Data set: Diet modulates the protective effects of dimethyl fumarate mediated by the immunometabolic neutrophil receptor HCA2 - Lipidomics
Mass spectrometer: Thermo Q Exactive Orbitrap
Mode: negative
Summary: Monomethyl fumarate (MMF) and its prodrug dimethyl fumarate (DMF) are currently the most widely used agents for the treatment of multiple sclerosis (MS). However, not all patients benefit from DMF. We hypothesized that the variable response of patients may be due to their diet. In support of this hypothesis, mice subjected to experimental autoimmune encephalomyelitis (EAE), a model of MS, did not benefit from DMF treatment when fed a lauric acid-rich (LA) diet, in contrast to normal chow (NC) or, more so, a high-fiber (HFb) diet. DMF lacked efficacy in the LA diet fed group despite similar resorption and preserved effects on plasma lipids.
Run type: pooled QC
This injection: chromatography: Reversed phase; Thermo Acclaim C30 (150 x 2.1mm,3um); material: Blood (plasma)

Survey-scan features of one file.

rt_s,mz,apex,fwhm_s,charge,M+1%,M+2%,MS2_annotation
497,868.533,1.1e6,12,1,47,17,C44H80NNaO12P-
497,738.509,1.1e6,14,1,43,-,
497,1173.762,1.0e6,14,1,82,-,
497,936.521,7.5e5,11,1,48,15,
501,1175.777,4.5e6,14,1,79,31,
501,788.546,3.4e6,14,1,45,-,
501,740.524,1.7e6,17,1,40,-,
501,846.530,6.0e5,14,1,64,-,
503,1054.524,9.9e5,25,1,53,23,
503,849.614,7.4e5,14,-,-,-,
506,918.548,6.8e6,19,1,50,18,C48H82NNaO12P-
506,828.564,3.5e6,16,1,44,-,
506,986.536,2.1e6,25,1,55,19,
506,814.561,1.6e6,16,-,-,-,
506,1792.093,8.8e5,16,1,116,73,
506,840.533,7.7e5,19,1,54,30,
509,850.561,1.7e8,16,1,53,17,PC 38:6; C46H80NO8P [M+HCOO]-
509,747.566,7.4e7,13,1,45,12,
509,687.545,2.7e7,13,1,42,9,
509,790.539,1.6e7,16,1,50,13,C45H78NO8P [M-H]-
509,1656.120,7.5e6,16,1,101,60,
509,1553.125,7.2e6,13,1,100,56,
509,815.555,3.3e6,19,-,-,-,
509,1724.106,2.5e6,16,1,99,57,
509,1621.112,2.4e6,16,1,106,51,
509,1450.132,2.0e6,13,1,89,41,
509,864.576,1.7e6,16,1,66,17,PC 38:6; C46H80NO8P [M+CH3COO]-
509,2358.677,1.3e6,13,1,155,-,
509,714.553,1.2e6,13,1,46,-,C40H77NO9 [M-H]-
509,2461.664,1.1e6,13,1,127,-,
509,1689.101,1.0e6,16,1,100,47,
509,2426.662,8.7e5,13,1,148,-,
509,761.584,7.5e5,13,1,31,-,
509,894.587,6.2e5,16,1,63,-,
509,2495.653,6.1e5,13,1,99,58,
509,760.558,6.0e5,13,-,-,-,
512,816.556,3.0e6,19,1,40,12,
512,1682.134,1.5e6,14,1,108,59,
512,1579.143,7.1e5,14,1,114,52,
512,1750.123,6.5e5,16,1,99,58,
516,876.577,2.5e7,20,1,56,17,PC 40:7; C48H82NO8P [M+HCOO]-
516,750.530,6.4e6,20,1,45,14,PC 30:0; C38H76NO8P [M+HCOO]-
516,796.514,4.3e6,13,1,44,14,
516,944.564,1.8e6,17,1,53,18,C50H84NNaO12P-
516,690.508,1.4e6,20,1,39,10,
520,782.639,1.7e7,16,1,47,12,
520,722.617,4.2e6,16,1,47,10,
520,753.542,1.7e6,16,1,46,11,
520,850.622,1.5e6,16,1,46,-,
520,1398.811,1.3e6,16,1,81,34,
520,781.633,7.3e5,12,-,-,-,
520,885.549,7.0e5,19,1,46,-,
520,1012.552,6.5e5,17,1,63,-,
522,822.530,3.2e6,15,1,50,-,
522,836.582,9.4e5,15,1,62,-,
526,776.545,3.6e7,15,1,46,12,
526,716.524,6.4e6,15,1,43,11,
526,871.535,2.3e6,12,1,53,-,PI 37:4; C46H81O13P [M-H]-
526,844.533,2.0e6,12,1,45,-,
528,1558.104,3.5e6,15,1,98,-,
528,773.582,2.0e6,15,1,49,13,SM 36:2;O2; C41H81N2O6P [M+HCOO]-
528,962.536,1.4e6,19,1,50,-,
528,1626.092,9.1e5,15,1,95,-,
528,627.500,8.9e5,12,-,-,-,
528,902.592,7.3e5,22,1,62,-,
528,713.560,6.0e5,12,1,43,-,
531,826.561,3.9e8,16,1,50,14,
531,1608.120,3.3e7,16,1,98,53,
531,762.508,8.5e6,15,1,48,13,PE 38:6; C43H74NO8P [M-H]-
531,894.548,8.2e6,16,1,52,17,
531,2389.671,5.4e6,14,1,162,-,
531,1676.108,4.4e6,16,1,113,58,
531,840.575,4.1e6,16,1,51,-,
531,2457.657,1.8e6,16,1,136,108,
531,1544.068,1.1e6,12,1,105,45,
531,1744.094,9.6e5,16,1,102,56,
531,2339.657,7.0e5,12,1,160,-,
531,2526.645,6.8e5,12,1,76,-,
535,766.539,4.5e7,16,1,48,12,
535,740.547,2.3e7,14,1,44,-,
535,1522.107,2.1e6,14,1,93,-,
535,772.514,2.1e6,14,1,37,-,
535,2415.683,1.8e6,14,1,147,-,
535,826.496,1.6e6,16,1,63,-,
535,739.540,1.4e6,14,-,-,-,
535,870.587,1.2e6,16,1,58,-,
535,816.532,9.4e5,14,1,52,43,
535,767.486,6.9e5,12,1,48,-,
538,852.576,9.0e7,17,1,53,15,
538,1634.134,1.1e7,13,1,92,53,
538,792.556,8.1e6,13,1,47,14,
538,698.558,4.0e6,13,1,54,-,C40H76NO8-
538,920.564,2.5e6,13,1,48,16,C48H84NNaO12P-
538,788.523,2.3e6,13,1,54,-,PE 40:7; C45H76NO8P [M-H]-
538,1702.123,2.2e6,10,1,90,-,
538,1660.151,1.6e6,13,1,107,-,
538,2485.680,9.4e5,10,-,-,-,
538,866.591,9.1e5,17,1,60,-,
538,2483.669,8.7e5,14,-,-,-,
538,1771.114,6.8e5,16,-,-,-,
538,629.515,6.6e5,10,-,-,-,
542,1652.109,1.5e6,13,1,111,-,
542,1679.121,1.3e6,22,-,-,-,
542,849.612,1.2e6,20,-,-,-,
542,2366.674,1.1e6,23,1,199,-,
542,864.576,7.8e5,13,-,-,-,C48H83NO10P-
542,2419.700,7.4e5,24,-,-,-,
542,2394.691,7.0e5,20,-,-,-,
542,2435.662,7.0e5,23,1,126,-,
542,2409.657,5.9e5,13,1,159,-,
545,1584.120,8.4e6,17,1,103,-,
545,1611.134,7.1e6,23,-,-,-,
545,2341.672,1.5e6,14,1,155,-,
548,802.561,5.0e8,17,1,48,13,
548,742.540,7.7e7,14,1,44,11,
548,1560.121,6.3e7,14,1,92,45,
548,2317.672,1.1e7,14,1,154,-,
548,870.548,7.5e6,28,1,55,17,
548,1628.106,5.0e6,17,1,87,46,
548,816.576,4.8e6,17,1,57,19,PC 34:2; C42H80NO8P [M+CH3COO]-
548,859.534,4.6e6,14,1,55,16,PI 36:3; C45H81O13P [M-H]-
548,804.522,3.0e6,17,1,51,-,
548,830.534,2.7e6,10,1,43,-,
548,798.530,2.4e6,21,1,51,-,
548,846.586,1.9e6,14,1,44,-,
548,2385.657,1.5e6,17,1,166,-,
548,749.581,1.2e6,17,-,-,-,SM 34:0;O2; C39H81N2O6P [M+HCOO]-
548,743.488,1.1e6,17,1,54,-,C40H72O10P-
548,1575.139,7.0e5,14,-,-,-,
548,948.492,6.7e5,27,1,44,32,
548,257.637,6.6e5,14,-,-,-,
551,909.550,3.8e6,10,1,60,-,
551,885.549,2.6e6,14,1,56,-,PI 38:4; C47H83O13P [M-H]-
551,792.528,1.0e6,14,-,-,-,
551,1696.094,7.5e5,27,1,86,-,
555,738.509,1.9e7,14,1,46,12,PE 36:4; C41H74NO8P [M-H]-
555,1586.134,1.3e7,17,1,94,47,
555,822.529,2.0e6,14,1,50,-,
555,438.098,1.6e6,14,-,-,-,
555,1496.068,8.9e5,11,1,79,42,
555,2411.671,8.9e5,28,1,133,-,
555,834.565,6.2e5,17,-,-,-,
558,828.576,1.2e8,20,1,50,14,
558,768.555,1.3e7,20,1,44,12,C43H80NO8P [M-H]-
558,1612.146,4.4e6,28,1,90,48,
558,1654.124,2.7e6,20,1,97,48,
558,2370.702,1.7e6,24,1,80,44,
558,2437.685,7.3e5,27,1,130,90,
558,806.496,7.2e5,14,1,40,-,
558,843.595,5.8e5,20,1,28,-,
562,896.564,4.7e6,20,1,51,15,
562,1680.139,1.2e6,17,1,109,53,
562,1722.111,1.0e6,16,1,98,56,
562,554.515,8.8e5,13,1,40,-,C34H68NO4-
562,1522.084,6.9e5,20,1,109,54,
562,600.521,6.8e5,13,-,-,-,
562,1748.126,6.3e5,16,1,100,41,
565,764.524,9.8e6,13,1,48,-,
565,835.534,5.3e6,16,1,47,15,PI 34:1; C43H81O13P [M-H]-
565,964.551,1.7e6,16,1,51,-,
565,864.576,1.6e6,16,-,-,-,C48H83NO10P-
565,938.536,1.4e6,20,1,52,15,
565,832.511,9.3e5,13,-,-,-,C44H76NNaO10P-
565,1032.539,7.6e5,13,1,54,-,
565,1006.523,6.8e5,13,1,58,-,
565,761.582,6.1e5,16,-,-,-,
568,780.519,1.9e6,16,1,49,-,
572,865.591,2.9e6,17,1,53,18,
572,1555.165,1.2e6,10,1,81,-,
572,933.580,1.1e6,13,1,58,-,
572,806.533,7.2e5,38,1,53,18,
572,1649.168,6.3e5,17,1,87,42,
572,1623.149,6.2e5,13,1,81,48,
575,797.605,6.6e7,14,1,45,13,
575,852.577,6.0e7,18,1,52,-,PC 38:5; C46H82NO8P [M+HCOO]-
575,737.584,1.0e7,14,1,42,9,
575,714.509,7.1e6,14,1,43,11,PE 34:2; C39H74NO8P [M-H]-
575,792.555,5.5e6,18,1,48,-,C45H80NO8P [M-H]-
575,796.599,4.1e6,18,-,-,-,
575,920.564,2.2e6,21,1,59,-,C48H84NNaO12P-
575,1605.180,2.1e6,14,1,103,72,
575,836.581,2.0e6,18,1,45,-,
575,1581.180,1.8e6,18,1,91,40,
575,1550.207,1.4e6,14,1,87,-,
575,811.620,7.9e5,14,1,42,-,
575,1660.153,7.4e5,14,1,136,98,
575,1673.160,6.9e5,14,-,-,-,
579,885.551,2.7e8,14,1,52,16,
579,1772.104,6.3e6,14,1,99,58,
579,1669.126,4.9e6,18,1,100,52,
579,1638.155,4.5e6,14,1,91,50,
579,1693.126,4.5e6,14,1,103,70,
579,1636.151,1.6e6,18,1,111,-,
579,1794.085,1.5e6,15,1,116,64,
579,1706.144,1.2e6,21,1,91,53,
579,1643.109,1.0e6,14,1,83,55,
579,1761.114,9.4e5,18,1,116,84,
579,985.474,9.0e5,15,1,43,-,
579,2421.722,6.7e5,14,1,105,81,
579,2476.695,5.9e5,14,1,143,-,
